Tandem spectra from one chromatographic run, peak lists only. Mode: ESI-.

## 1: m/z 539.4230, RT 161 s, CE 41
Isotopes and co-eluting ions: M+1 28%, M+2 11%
[315.2494, 100];[255.2265, 88];[316.2464, 21];[297.2351, 18];[485.3935, 14];[152.9921, 14];[503.4020, 13];[256.2190, 11];[168.0406, 11];[119.0147, 10];[298.2376, 10];[313.2292, 9];[141.1244, 9];[313.1878, 8];[140.1099, 8];[224.0668, 7];[125.0915, 7];[223.1606, 6];[208.2089, 6];[234.9701, 6];[169.1185, 6];[151.1102, 6];[212.1723, 6];[257.2154, 5];[279.2253, 5];[127.1089, 5];[272.0030, 5];[376.9978, 5];[281.2395, 5];[267.2121, 5];[501.3827, 5];[316.2018, 5];[195.1706, 5];[329.0106, 4];[259.1850, 4];[335.2848, 4]

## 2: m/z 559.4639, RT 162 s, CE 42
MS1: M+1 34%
[283.2590, 100];[497.4626, 75];[284.2620, 70];[112.9854, 34];[542.4575, 34];[541.4550, 32];[279.2267, 17];[499.4810, 17];[498.4711, 16];[285.2668, 16];[224.0667, 16];[559.4653, 15];[197.1020, 15];[498.4177, 14];[109.9888, 12];[534.4725, 12];[543.4584, 12];[195.1369, 12];[225.0681, 11];[280.2371, 11];[282.2454, 11];[404.9699, 11];[432.9567, 10];[373.2987, 10];[148.0366, 10];[401.3738, 9];[252.1880, 9];[517.4761, 9];[240.1521, 9];[281.2510, 9];[431.9600, 9];[515.4742, 9];[433.9752, 9];[271.2249, 9];[295.2255, 9];[108.9838, 8]

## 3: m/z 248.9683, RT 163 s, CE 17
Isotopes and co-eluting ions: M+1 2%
[248.9687, 100];[186.0014, 2];[134.1361, 1]

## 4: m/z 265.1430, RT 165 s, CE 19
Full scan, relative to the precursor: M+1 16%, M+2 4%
[265.1425, 100];[207.0851, 9];[108.9884, 7];[150.0660, 7];[129.9987, 6];[240.9810, 6];[137.9985, 6];[246.9825, 5];[200.9962, 5];[174.0368, 5];[165.9922, 5];[248.9841, 4];[150.0431, 4];[179.0683, 4];[239.0688, 3];[218.0032, 3];[187.0926, 2];[244.9840, 2];[163.9930, 2];[209.9862, 2];[130.9931, 2];[181.1214, 1];[208.9532, 1]

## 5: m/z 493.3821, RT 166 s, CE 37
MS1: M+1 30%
[169.1550, 100];[271.2217, 75];[197.1474, 69];[297.2382, 67];[477.3865, 58];[279.2286, 52];[493.3793, 50];[475.3681, 49];[215.1607, 48];[269.2103, 44];[431.3697, 40];[433.3974, 38];[157.0845, 38];[197.1857, 37];[476.3724, 36];[478.3925, 35];[299.2585, 34];[377.2961, 33];[351.2838, 33];[110.9986, 31];[251.1947, 31];[477.3567, 30];[475.3197, 28];[450.4012, 28];[187.0962, 27];[413.3652, 26];[399.9966, 25];[368.9850, 25];[243.1919, 25];[375.2874, 25];[167.1386, 24];[165.0431, 24];[253.2141, 23];[322.9919, 23];[296.2310, 22];[239.1499, 22]

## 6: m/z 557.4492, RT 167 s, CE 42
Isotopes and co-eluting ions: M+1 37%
[283.2581, 100];[282.2460, 18];[284.2626, 18];[224.0647, 18];[281.2420, 18];[539.4401, 17];[495.4471, 13];[497.4576, 13];[541.4517, 13];[540.4436, 10];[280.2312, 7];[503.4036, 6];[496.4516, 6];[168.0376, 6];[195.1365, 5];[557.4469, 5];[271.2266, 5];[128.0739, 5];[233.8002, 5];[539.3987, 4];[113.0549, 4];[169.0406, 4];[242.0739, 4]

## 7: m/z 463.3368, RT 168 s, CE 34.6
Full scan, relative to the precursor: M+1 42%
[447.3411, 100];[449.3542, 84];[349.2708, 83];[448.3452, 69];[403.3490, 67];[241.1747, 59];[350.2711, 59];[279.2281, 42];[113.0926, 42];[445.3363, 40];[421.3568, 40];[305.0549, 39];[423.3779, 35];[331.2196, 31];[169.1527, 31];[422.3626, 31];[407.3485, 30];[347.2603, 30];[171.0990, 28];[293.2075, 27];[205.1546, 26];[295.2212, 26];[463.3335, 25];[304.2678, 25];[421.3326, 24];[405.3294, 24];[197.1876, 24];[249.1799, 23];[202.9439, 23];[109.0606, 22];[331.2561, 22];[248.9836, 22];[419.3537, 21];[215.1638, 21];[376.9737, 21];[335.2409, 21]

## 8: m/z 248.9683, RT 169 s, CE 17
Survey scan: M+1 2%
[248.9672, 100];[122.9779, 3];[140.9922, 3];[230.9819, 3];[111.0016, 2];[200.9923, 1];[112.9681, 1]

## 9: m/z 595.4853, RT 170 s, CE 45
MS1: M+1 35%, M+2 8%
[315.2474, 100];[279.2261, 97];[297.2368, 75];[595.4883, 62];[281.2404, 54];[313.2298, 43];[577.4756, 39];[316.2477, 37];[298.2392, 35];[559.4518, 27];[295.2199, 26];[280.2289, 25];[317.2545, 23];[171.0995, 22];[314.2374, 20];[578.4697, 16];[141.1249, 15];[126.0161, 15];[201.1073, 13];[277.2499, 12];[116.9940, 12];[207.2118, 12];[579.4874, 12];[202.1116, 11];[172.1014, 11];[127.1092, 11];[100.0314, 10];[167.1427, 10];[154.0725, 10];[534.4900, 9];[253.2392, 9];[181.1167, 9];[157.1170, 9];[308.9749, 8];[373.3400, 8];[560.4730, 8]

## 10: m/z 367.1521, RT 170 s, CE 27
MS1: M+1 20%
[367.1505, 100];[157.9160, 8];[254.9578, 7];[252.9834, 6];[165.9697, 5];[215.1235, 5];[146.0396, 4];[282.9763, 4];[220.0903, 4];[268.9793, 4];[347.9761, 4];[293.1289, 4];[320.9934, 4];[233.9709, 4];[274.0345, 3];[154.9881, 3];[277.2133, 3];[311.1633, 3];[310.2377, 3];[143.0672, 3];[183.0435, 2];[311.1295, 2];[288.9733, 2];[202.0056, 2];[230.9899, 2];[112.9841, 2];[214.9908, 2];[270.8671, 2];[266.9786, 2];[295.2191, 2];[278.9843, 2];[212.9941, 2];[259.0113, 2];[108.9885, 1];[221.0162, 1];[169.0039, 1]

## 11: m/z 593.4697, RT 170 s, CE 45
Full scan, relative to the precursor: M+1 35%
[315.2482, 100];[297.2390, 82];[279.2264, 71];[171.0980, 41];[577.4730, 41];[593.4686, 37];[313.2316, 35];[575.4509, 31];[316.2501, 31];[576.4600, 23];[280.2317, 22];[557.4498, 22];[281.2412, 21];[559.4612, 21];[141.1235, 20];[127.1083, 20];[295.2188, 19];[282.2466, 16];[578.4789, 15];[558.4543, 15];[201.1062, 14];[298.2425, 14];[371.3287, 12];[155.1033, 12];[280.2125, 9];[155.1404, 9];[261.2182, 9];[515.4738, 9];[251.2359, 9];[314.2325, 9];[389.3284, 9];[195.1366, 9];[373.3429, 8];[254.0137, 8];[575.3980, 8];[539.4362, 7]

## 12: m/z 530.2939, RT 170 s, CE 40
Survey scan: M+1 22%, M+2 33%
[255.2280, 100];[256.2303, 19];[224.0644, 7];[168.0376, 4];[152.9896, 4]

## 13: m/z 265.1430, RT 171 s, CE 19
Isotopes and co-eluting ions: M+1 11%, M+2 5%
[265.1414, 100];[176.9932, 12];[126.9911, 11];[101.0201, 9];[216.9825, 8];[191.0052, 8];[232.0578, 7];[112.0019, 7];[180.0125, 7];[121.0057, 7];[177.1511, 6];[109.0628, 6];[111.0016, 6];[133.0053, 5];[207.0752, 5];[223.0976, 5];[204.9659, 4];[201.0021, 4];[213.0359, 4];[223.1919, 3];[108.0429, 2];[186.0672, 1]

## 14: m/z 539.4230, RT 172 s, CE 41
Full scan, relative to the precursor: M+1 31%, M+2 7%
[315.2480, 100];[255.2267, 52];[297.2351, 28];[316.2529, 23];[171.1322, 10];[539.4209, 8];[313.2336, 8];[201.1071, 7];[256.2310, 7];[143.1036, 7];[112.9841, 6];[224.0649, 6];[487.4009, 5];[141.1253, 5];[379.9809, 5];[477.4323, 5];[298.2387, 5];[316.2245, 4];[179.1745, 4];[366.3073, 4];[279.2239, 4]

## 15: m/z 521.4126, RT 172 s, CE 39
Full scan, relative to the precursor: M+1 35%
[503.3996, 100];[249.1794, 73];[271.2239, 54];[109.0629, 53];[521.4091, 51];[267.1911, 49];[391.3052, 41];[359.3236, 40];[460.4087, 40];[113.0928, 39];[504.4052, 36];[225.2112, 36];[215.1010, 35];[297.2355, 35];[269.1843, 34];[423.9610, 33];[269.2080, 32];[124.0811, 32];[414.0238, 30];[449.3790, 30];[486.3987, 30];[405.3481, 30];[317.2816, 29];[392.9417, 29];[128.9939, 29];[256.9980, 28];[461.4243, 28];[459.4142, 28];[333.2422, 28];[279.2242, 27];[361.3065, 27];[441.3928, 27];[111.0790, 27];[223.1644, 26];[363.2804, 26];[323.2444, 26]

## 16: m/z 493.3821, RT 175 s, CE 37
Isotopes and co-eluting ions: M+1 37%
[475.3664, 100];[449.3899, 73];[269.2079, 73];[197.1527, 66];[169.1576, 60];[477.3866, 57];[279.2282, 56];[289.2494, 55];[271.2192, 53];[493.3810, 53];[251.1833, 45];[431.3806, 42];[169.1430, 40];[375.2856, 37];[225.2165, 37];[187.0840, 36];[297.2382, 35];[476.3748, 34];[193.1487, 33];[202.9960, 33];[195.1760, 32];[197.1834, 30];[363.2821, 30];[113.0914, 28];[216.1686, 27];[272.2212, 26];[362.0545, 25];[223.1677, 25];[147.9988, 24];[114.0971, 24];[417.3102, 24];[217.1228, 24];[179.1438, 23];[367.1409, 23];[141.1166, 23];[281.2457, 23]

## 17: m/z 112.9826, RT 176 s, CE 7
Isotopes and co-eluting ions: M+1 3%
[112.9837, 100]

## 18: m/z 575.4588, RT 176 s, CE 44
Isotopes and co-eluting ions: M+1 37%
[303.2274, 100];[575.4568, 91];[279.2274, 77];[277.2101, 76];[171.0978, 73];[297.2405, 61];[557.4390, 50];[278.2178, 48];[559.4649, 42];[157.0802, 41];[558.4523, 41];[221.1145, 38];[541.4526, 37];[281.2401, 37];[387.3555, 34];[315.2448, 32];[515.4717, 32];[175.0402, 28];[498.4552, 28];[560.4678, 28];[297.1960, 27];[540.4488, 27];[224.0653, 27];[153.1207, 25];[559.4315, 24];[195.1228, 22];[367.1465, 22];[228.9813, 21];[297.2214, 21];[125.0952, 20];[205.1896, 20];[539.4172, 20];[388.9589, 19];[380.9860, 19];[388.9804, 19];[370.1490, 19]

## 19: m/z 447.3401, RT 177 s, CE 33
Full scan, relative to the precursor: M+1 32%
[403.3527, 100];[431.3424, 90];[405.3669, 74];[432.3465, 71];[429.3278, 67];[229.9911, 58];[350.0342, 51];[385.3370, 38];[403.3206, 38];[125.0916, 34];[404.3530, 30];[433.3487, 30];[406.3666, 29];[447.3436, 28];[279.2324, 25];[335.0103, 24];[430.3315, 23];[319.0201, 23];[237.0058, 21];[340.9785, 20];[306.0634, 20];[180.1577, 20];[233.0291, 20];[387.3509, 19];[170.0839, 18];[167.1337, 18];[359.9773, 18];[318.0102, 18];[387.9695, 18];[321.0309, 17];[223.1591, 16];[401.3412, 15];[364.9225, 15];[132.9748, 15];[179.0102, 15];[193.1560, 14]

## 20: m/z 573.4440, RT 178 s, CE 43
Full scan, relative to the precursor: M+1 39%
[277.2095, 100];[297.2370, 99];[573.4390, 98];[555.4301, 76];[279.2250, 75];[195.1356, 75];[181.1192, 71];[251.2312, 62];[171.0955, 57];[558.4454, 54];[557.4473, 49];[249.2157, 44];[175.0399, 42];[111.0786, 39];[315.2455, 37];[223.1189, 36];[559.4505, 36];[298.2422, 34];[221.1456, 33];[403.3176, 32];[493.4344, 31];[541.4523, 31];[295.2127, 31];[293.2077, 31];[153.0265, 30];[125.0927, 30];[405.3623, 29];[265.1394, 29];[511.4321, 29];[556.4308, 29];[339.9941, 28];[141.1248, 28];[263.1942, 28];[269.9980, 28];[101.0210, 28];[429.3251, 27]

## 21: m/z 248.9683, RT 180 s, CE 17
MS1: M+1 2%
[248.9674, 100];[134.0352, 1]

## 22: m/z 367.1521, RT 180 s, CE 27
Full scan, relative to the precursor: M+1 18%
[367.1521, 100];[311.1637, 7];[158.0094, 6];[128.9921, 4];[170.9819, 4];[182.9775, 3];[221.0566, 3];[224.9761, 3];[247.0272, 3];[108.9677, 3];[326.9789, 3];[156.1675, 2];[184.0154, 2];[125.8650, 2];[340.0392, 2];[202.9872, 2];[315.1252, 2];[147.0008, 2];[279.0076, 2];[241.1463, 2];[176.0361, 2];[152.0673, 2];[307.2875, 2];[198.9882, 2];[308.9961, 1];[307.2509, 1];[260.7907, 1];[145.0399, 1];[313.1665, 1];[269.0421, 1];[339.0086, 1];[261.0101, 1];[353.6631, 1];[169.0433, 1];[288.9707, 1]

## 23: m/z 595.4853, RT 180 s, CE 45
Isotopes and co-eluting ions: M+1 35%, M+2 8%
[315.2501, 100];[279.2278, 98];[297.2354, 57];[595.4843, 54];[313.2350, 42];[559.4622, 39];[577.4683, 39];[560.4700, 32];[281.2433, 28];[578.4794, 24];[280.2295, 23];[155.1048, 21];[298.2411, 21];[316.2517, 19];[314.2351, 19];[295.2248, 17];[171.0934, 17];[282.2469, 16];[125.0888, 16];[171.1321, 15];[389.3367, 13];[153.1006, 12];[141.1195, 12];[126.0082, 12];[515.4722, 11];[239.2365, 11];[561.4604, 11];[315.2131, 11];[481.3047, 10];[224.9704, 10];[281.1812, 10];[373.3450, 10];[497.4504, 9];[127.1096, 9];[313.1997, 9];[126.0980, 9]

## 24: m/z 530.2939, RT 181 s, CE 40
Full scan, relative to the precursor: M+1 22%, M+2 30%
[255.2278, 100];[256.2320, 19];[224.0649, 13]

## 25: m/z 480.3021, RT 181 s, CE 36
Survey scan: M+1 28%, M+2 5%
[255.2262, 100];[224.0652, 14];[256.2311, 13];[257.2323, 4]

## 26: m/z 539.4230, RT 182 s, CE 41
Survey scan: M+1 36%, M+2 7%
[315.2487, 100];[255.2282, 61];[297.2375, 20];[316.2497, 14];[256.2315, 14];[141.1236, 13];[169.1202, 7];[157.1194, 6];[313.2153, 6];[279.2314, 5];[521.4087, 5];[171.1002, 5];[495.4289, 4];[316.2129, 4];[280.1838, 4];[153.9884, 4];[371.0082, 4]

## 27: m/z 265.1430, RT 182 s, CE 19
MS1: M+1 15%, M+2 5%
[265.1413, 100];[187.0841, 7];[216.9817, 7];[119.0149, 5];[163.0520, 5];[240.9896, 5];[223.2007, 5];[248.9677, 5];[207.0798, 5];[223.0243, 5];[181.9993, 4];[218.9812, 4];[245.9718, 4];[179.0238, 3];[192.9781, 3];[189.0704, 3];[186.0671, 3];[181.0796, 3];[222.0372, 3];[190.0885, 3];[206.1442, 3];[228.9837, 2];[136.9739, 2];[107.0246, 2];[177.0464, 2];[130.0347, 2];[129.0435, 2];[205.9938, 2];[120.0455, 2];[252.0483, 2];[246.9882, 1];[187.0219, 1]

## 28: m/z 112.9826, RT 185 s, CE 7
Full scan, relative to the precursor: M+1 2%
[112.9795, 100]

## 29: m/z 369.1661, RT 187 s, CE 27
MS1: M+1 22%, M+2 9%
[369.1664, 100];[311.1628, 15];[183.0054, 5];[199.9776, 4];[350.0335, 4];[127.0343, 4];[241.1050, 4];[336.2238, 3];[211.9259, 3];[150.0474, 3];[143.1048, 3];[333.2332, 3];[170.9864, 3];[225.9140, 3];[126.8931, 2];[234.9946, 2];[226.9176, 2];[195.1710, 2];[110.0681, 2];[312.1617, 2];[320.0272, 2];[108.9858, 2];[297.0254, 2];[208.9129, 2];[226.2019, 2];[352.9760, 2];[167.8684, 2];[309.1824, 2];[309.1662, 2];[119.0138, 2];[134.0595, 1];[206.9798, 1];[310.9852, 1];[313.1592, 1];[196.1593, 1];[184.0102, 1]

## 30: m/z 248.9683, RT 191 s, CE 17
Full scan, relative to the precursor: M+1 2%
[248.9678, 100];[112.9813, 3];[246.7967, 1];[205.0830, 1];[135.0070, 1]

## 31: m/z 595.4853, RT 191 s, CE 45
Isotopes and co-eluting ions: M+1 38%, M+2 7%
[279.2260, 100];[577.4707, 95];[297.2387, 58];[315.2464, 53];[595.4832, 52];[559.4619, 40];[316.2511, 34];[373.3401, 25];[515.4778, 24];[171.0980, 23];[313.2299, 23];[280.2357, 21];[579.4813, 20];[578.4801, 19];[313.9951, 17];[298.2374, 17];[559.4211, 17];[329.9838, 16];[126.0143, 15];[314.2348, 15];[281.2413, 15];[206.9948, 15];[141.1241, 15];[560.4708, 15];[317.2541, 14];[154.9838, 14];[155.1010, 13];[171.1374, 13];[172.1037, 12];[393.3595, 12];[128.1168, 12];[402.0253, 12];[297.0048, 11];[153.1213, 11];[140.1091, 11];[390.9728, 10]

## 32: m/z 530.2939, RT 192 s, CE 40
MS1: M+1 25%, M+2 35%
[255.2276, 100];[256.2306, 22];[224.0668, 4]

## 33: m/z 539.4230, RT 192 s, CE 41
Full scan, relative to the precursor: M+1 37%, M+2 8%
[315.2484, 100];[255.2278, 37];[316.2467, 17];[297.2386, 15];[141.1254, 12];[313.2316, 10];[521.4101, 7];[171.1324, 6];[477.4246, 6];[256.2325, 5];[281.2395, 5];[224.1642, 4];[155.1052, 4];[127.1000, 4];[503.4008, 4]

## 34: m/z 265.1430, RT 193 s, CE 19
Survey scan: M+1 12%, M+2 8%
[265.1424, 100];[216.9770, 14];[107.0102, 9];[108.0393, 9];[150.0260, 8];[158.0013, 8];[223.0370, 7];[105.0525, 7];[222.9605, 7];[146.9837, 6];[108.9859, 6];[247.1141, 5];[238.0202, 4];[219.8325, 4];[179.1170, 4];[228.8387, 4];[116.9930, 4];[126.0981, 3];[197.0677, 3];[251.0654, 3];[207.2353, 2];[206.9347, 2];[198.0322, 2];[249.0721, 2];[222.0529, 1];[142.9883, 1];[169.9999, 1];[245.0041, 1];[107.0321, 1];[225.9244, 1];[209.0639, 1]

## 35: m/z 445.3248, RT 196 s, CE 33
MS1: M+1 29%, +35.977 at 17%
[429.3297, 100];[401.3288, 88];[403.3489, 77];[123.0795, 67];[195.1284, 63];[255.2205, 63];[383.3271, 62];[206.1598, 61];[431.3522, 54];[167.1044, 48];[200.1048, 46];[109.0631, 43];[385.3413, 40];[357.3283, 38];[121.0204, 36];[190.9904, 34];[162.8309, 33];[270.9958, 33];[193.0216, 32];[190.1348, 31];[322.1964, 31];[317.1988, 30];[385.9811, 29];[291.2185, 28];[411.1240, 28];[427.3180, 27];[430.3361, 26];[375.3052, 26];[344.3289, 26];[385.3006, 25];[213.1477, 25];[425.9898, 25];[382.0145, 24];[181.0752, 24];[348.2518, 23];[197.0919, 23]

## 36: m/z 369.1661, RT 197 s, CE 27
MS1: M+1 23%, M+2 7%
[369.1674, 100];[311.1614, 19];[226.9164, 7];[183.0077, 5];[225.9244, 4];[352.9694, 4];[140.9842, 4];[307.2959, 4];[307.2592, 4];[274.9872, 3];[204.9836, 3];[164.9978, 3];[247.2016, 3];[330.9754, 3];[208.9030, 3];[312.1703, 3];[126.8987, 3];[200.0259, 3];[229.9714, 3];[248.0674, 3];[260.9876, 3];[206.8947, 3];[184.0092, 3];[119.0100, 3];[116.0211, 2];[189.8564, 2];[134.0273, 2];[134.0124, 2];[228.0017, 2];[209.8752, 2];[183.0961, 2];[232.9813, 2];[243.1633, 2];[259.0673, 2];[340.0457, 2];[162.8579, 2]

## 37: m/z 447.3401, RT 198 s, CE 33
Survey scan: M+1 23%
[403.3526, 100];[405.3672, 80];[431.3474, 79];[429.3162, 47];[429.3340, 44];[385.3412, 38];[447.3415, 31];[195.1364, 30];[226.9882, 27];[404.3518, 26];[428.9727, 24];[222.1264, 23];[207.1684, 23];[430.3072, 22];[236.9882, 21];[169.1202, 20];[432.3428, 20];[388.3518, 19];[229.9899, 19];[213.9965, 19];[301.1671, 19];[385.2800, 18];[407.3444, 18];[314.9460, 17];[387.3529, 17];[122.0580, 16];[433.3138, 16];[263.2538, 15];[290.9867, 14];[227.0038, 14];[366.9541, 14];[242.1691, 14];[339.0126, 14];[291.9854, 13];[164.8301, 13];[264.2374, 13]

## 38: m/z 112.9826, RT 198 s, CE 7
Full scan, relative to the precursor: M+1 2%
[112.9828, 100]

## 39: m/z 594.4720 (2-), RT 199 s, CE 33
[596.4870, 100];[594.4725, 72];[577.4728, 69];[578.4786, 37];[597.4933, 37];[315.2462, 35];[279.2282, 35];[297.2383, 21];[576.4620, 21];[559.4600, 15];[558.4520, 14];[560.4719, 12];[316.2521, 12];[281.2449, 10];[171.0970, 9];[201.1066, 9];[313.2332, 9];[579.4851, 8];[576.4067, 7];[249.6939, 6];[578.4128, 6];[281.2271, 6];[515.4670, 6];[114.0156, 6];[130.0782, 6];[295.2275, 5];[314.2361, 5];[298.2333, 5];[551.4891, 5];[150.8806, 5];[172.0997, 5];[533.4633, 5];[132.0173, 4];[268.5862, 4];[106.8879, 4];[127.1058, 4]

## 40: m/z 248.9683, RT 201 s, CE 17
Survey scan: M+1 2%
[248.9678, 100];[228.9649, 1];[161.9926, 1]

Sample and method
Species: Homo sapiens
Instrument: Agilent 6550 QTOF
Preparation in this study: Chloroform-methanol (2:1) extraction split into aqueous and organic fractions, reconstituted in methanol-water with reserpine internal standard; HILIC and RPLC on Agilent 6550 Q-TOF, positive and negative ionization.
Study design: Case-control metabolomics of follicular fluid from women undergoing IVF, comparing women with unexplained infertility to controls whose male partners had abnormal semen parameters. Samples were analysed by HILIC and reversed-phase LC-MS/MS in positive and negative modes.
Method: HILIC negative mode
Material: follicular fluid
Sample: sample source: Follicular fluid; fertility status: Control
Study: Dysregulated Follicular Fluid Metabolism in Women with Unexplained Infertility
